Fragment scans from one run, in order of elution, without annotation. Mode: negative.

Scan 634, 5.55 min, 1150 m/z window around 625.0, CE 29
strong (>30%): 281.2 740.5 283.3
medium (5-30%): 303.2 741.5 282.3 183.0 255.2 97.0 284.3
weak (<5%): 307.3 742.5 885.6 766.5

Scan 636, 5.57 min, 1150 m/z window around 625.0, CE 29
strong (>30%): 281.2 303.2 283.3 183.0 97.0 740.5
medium (5-30%): 255.2 282.3 741.5 313.3 304.2 279.2 325.2 284.3

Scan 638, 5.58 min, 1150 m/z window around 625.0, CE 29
strong (>30%): 183.0 303.2 97.0 281.2 283.3 255.2
medium (5-30%): 313.3 325.2 339.2 279.2 184.0 304.2 327.2 295.2

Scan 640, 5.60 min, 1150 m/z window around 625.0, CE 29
strong (>30%): 183.0 97.0 303.2 281.2 283.3 255.2
medium (5-30%): 325.2 339.2 184.0 313.3 304.2 279.2 327.2 295.2

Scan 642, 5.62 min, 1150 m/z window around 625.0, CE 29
strong (>30%): 183.0 97.0 303.2 281.2
medium (5-30%): 283.3 255.2 325.2 339.2 184.0 313.3 295.2 279.2 311.2 304.2

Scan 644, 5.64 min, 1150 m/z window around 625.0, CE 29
strong (>30%): 183.0 97.0 303.2
medium (5-30%): 283.3 281.2 255.2 325.2 339.2 184.0 313.3 311.2 265.1 295.2 279.2

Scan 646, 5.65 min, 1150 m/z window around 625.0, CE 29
strong (>30%): 183.0 97.0 303.2
medium (5-30%): 283.3 339.2 325.2 281.2 255.2 184.0 313.3 311.2 265.1 295.2 279.2

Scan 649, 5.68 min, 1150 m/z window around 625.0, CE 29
strong (>30%): 183.0 97.0
medium (5-30%): 283.3 303.2 325.2 339.2 184.0 255.2 313.3 311.2 281.2 265.1 295.2
weak (<5%): 279.2

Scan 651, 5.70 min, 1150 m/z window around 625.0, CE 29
strong (>30%): 183.0 97.0
medium (5-30%): 283.3 325.2 339.2 184.0 303.2 311.2 313.3 265.1 255.2 281.2 295.2
weak (<5%): 473.3

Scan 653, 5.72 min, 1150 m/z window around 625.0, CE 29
strong (>30%): 183.0 97.0
medium (5-30%): 283.3 325.2 339.2 184.0 303.2 311.2 265.1 313.3 255.2 281.2 295.2
weak (<5%): 197.0

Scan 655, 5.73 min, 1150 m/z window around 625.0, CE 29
strong (>30%): 183.0 97.0
medium (5-30%): 325.2 339.2 283.3 184.0 311.2 265.1 303.2 313.3 255.2 281.2
weak (<5%): 295.2 473.3

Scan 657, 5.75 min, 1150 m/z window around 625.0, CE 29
strong (>30%): 183.0 97.0
medium (5-30%): 325.2 339.2 184.0 283.3 311.2 265.1 303.2 313.3
weak (<5%): 255.2 281.2 295.2 197.0

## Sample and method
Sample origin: Mus musculus
MS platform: Waters Xevo-G2-XS
Preparation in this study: Sorted 5x10^5 macrophages extracted with methanol, dried, reconstituted in water; UPLC BEH C18, ammonium hydroxide water/acetonitrile gradient; Xevo G2-XS QTof, negative mode; Progenesis QI.
Method: reversed phase C18, negative mode, Xevo G2-XS
Material: macrophages
Run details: biological repeat: 2; chromatography: Reversed phase; Acquity BEH C8 (100 x 2.1mm, 1.7um); cell type: Thymic macropahge
Dataset: Multiomics Analyses Reveal the Central Role of Pentose Phosphate Pathway in Resident Thymic Macrophages to Cope with Efferocytosis-Associated Stress
